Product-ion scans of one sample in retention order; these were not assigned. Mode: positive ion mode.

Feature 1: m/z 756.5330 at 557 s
Intense: [756.533]
Moderate: [713.392]
Faint: [158.962, 226.951, 362.919, 711.377, 712.383, 719.493, 753.618, 754.559]

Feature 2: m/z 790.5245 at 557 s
Intense: [226.954, 756.532, 757.041, 757.544, 758.032, 787.574]
Moderate: [431.922, 756.040, 756.466, 758.533]

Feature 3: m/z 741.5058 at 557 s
Intense: [265.963, 362.930, 401.938, 469.927, 654.956, 739.511, 741.509]
Moderate: [226.951, 720.147, 738.548]

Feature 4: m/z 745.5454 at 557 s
Intense: [265.964, 709.381, 742.005, 743.020, 743.542, 744.045, 745.539]
Moderate: [158.962, 226.951, 741.511]

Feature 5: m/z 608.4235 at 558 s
Intense: [129.988, 158.969, 608.419]
Moderate: [47.070, 158.996, 190.127, 197.977, 226.954, 266.968, 267.166]

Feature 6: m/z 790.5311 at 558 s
Intense: [226.948, 756.528, 757.036, 757.533, 787.581, 788.574]
Moderate: [447.907, 758.038, 758.156, 758.530]

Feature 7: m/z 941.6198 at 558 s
Intense: [158.963, 197.979, 226.953, 265.963, 294.940, 430.914]
Moderate: [362.925, 469.927, 511.356, 938.645]

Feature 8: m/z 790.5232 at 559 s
Intense: [756.531, 757.027, 757.534]
Moderate: [158.963, 226.951, 243.940, 758.034, 764.193, 766.223, 787.576]

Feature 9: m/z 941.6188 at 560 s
Intense: [226.954, 265.964, 362.933, 685.379, 904.621, 938.677, 939.680, 941.618]
Moderate: [129.986, 461.368]

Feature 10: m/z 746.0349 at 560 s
Intense: [173.160, 185.131, 226.952, 265.965, 677.501, 709.385, 710.380, 743.542, 744.181, 744.522]

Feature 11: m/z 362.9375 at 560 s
Intense: [90.974, 158.965, 226.952, 360.251, 361.202]
Moderate: [71.077, 184.893, 243.101, 291.192, 303.193]

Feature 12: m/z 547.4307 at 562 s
Intense: [263.163, 264.166, 547.423]
Moderate: [105.063, 207.099, 220.073, 377.979, 441.217, 481.528, 489.256]

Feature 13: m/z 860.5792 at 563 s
Intense: [792.601, 793.597, 857.591]
Moderate: [158.965, 294.942, 401.942, 718.561, 756.516, 792.657, 858.609]

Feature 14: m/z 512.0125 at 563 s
Intense: [512.014]
Moderate: [107.967, 158.970, 197.193, 241.010, 272.098, 323.085, 352.838, 418.730, 464.069]

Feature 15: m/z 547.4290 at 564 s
Intense: [263.162, 264.167]
Moderate: [118.098, 263.217, 383.308, 419.326, 478.298, 529.444, 545.115, 547.428]

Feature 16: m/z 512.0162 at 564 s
Intense: [512.016]
Moderate: [132.995, 197.977, 203.068, 226.955, 242.851, 267.162, 274.143, 309.111, 381.290]

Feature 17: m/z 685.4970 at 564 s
Intense: [401.227, 685.505]
Moderate: [226.951, 265.961, 362.930, 402.237, 403.245, 423.187, 641.632, 683.497]

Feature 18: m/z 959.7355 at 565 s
Intense: [226.953, 959.736]
Moderate: [132.991, 147.111, 152.084, 265.960, 362.921, 430.894, 645.411, 957.724]

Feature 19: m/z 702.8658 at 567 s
Intense: [226.952, 362.924, 430.912]
Moderate: [158.967, 265.956, 361.233, 365.136, 431.917, 498.904, 700.466]

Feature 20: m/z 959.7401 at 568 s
Intense: [226.953, 959.739]
Moderate: [158.963, 216.921, 226.759, 243.932, 265.961, 362.919, 660.466, 896.648]

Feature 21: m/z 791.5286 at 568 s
Intense: [226.953, 756.531, 757.031, 757.529]
Moderate: [362.929, 430.912, 754.996, 758.028, 788.576, 789.576]

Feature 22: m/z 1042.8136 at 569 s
Intense: [226.955]
Moderate: [158.965, 226.893, 265.960, 362.926, 430.919, 498.908, 566.886, 620.316, 741.883]

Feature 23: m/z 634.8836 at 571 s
Intense: [158.965, 226.953]
Moderate: [90.977, 136.003, 156.979, 159.988, 169.096, 261.113, 294.938, 378.759]

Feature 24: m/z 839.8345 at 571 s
Intense: [226.951, 294.940, 362.926, 430.916, 498.900, 566.892, 702.864]
Moderate: [158.962, 634.885, 756.522]

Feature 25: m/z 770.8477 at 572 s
Intense: [158.963, 226.951, 362.923, 430.914, 498.901]
Moderate: [262.254, 294.939, 363.936, 566.886, 634.862]

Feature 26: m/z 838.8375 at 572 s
Intense: [158.965, 226.951, 362.926]
Moderate: [265.956, 294.939, 335.228, 430.917, 566.881, 582.230, 835.572]

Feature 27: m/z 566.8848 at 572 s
Intense: [158.963, 226.952]
Moderate: [47.929, 116.841, 158.817, 243.939, 304.971, 342.074, 362.923, 365.139]

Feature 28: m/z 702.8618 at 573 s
Intense: [226.951, 362.924, 430.910]
Moderate: [90.974, 158.963, 294.940, 337.109, 365.134, 498.895, 700.518]

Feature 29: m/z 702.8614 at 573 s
Intense: [158.965, 226.952]
Moderate: [96.961, 303.189, 362.928, 430.910, 431.969, 480.265, 671.720, 700.509]

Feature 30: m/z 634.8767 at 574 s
Intense: [158.963, 226.951]
Moderate: [141.921, 158.935, 160.980, 216.926, 227.954, 283.266, 293.187, 319.184]

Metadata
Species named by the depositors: Homo sapiens
MS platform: maXis
Study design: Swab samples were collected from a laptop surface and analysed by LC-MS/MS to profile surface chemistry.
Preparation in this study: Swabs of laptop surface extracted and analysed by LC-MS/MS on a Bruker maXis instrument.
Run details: setting: laptop surface; material: laptop surface swab
Project: laptop v3
Repository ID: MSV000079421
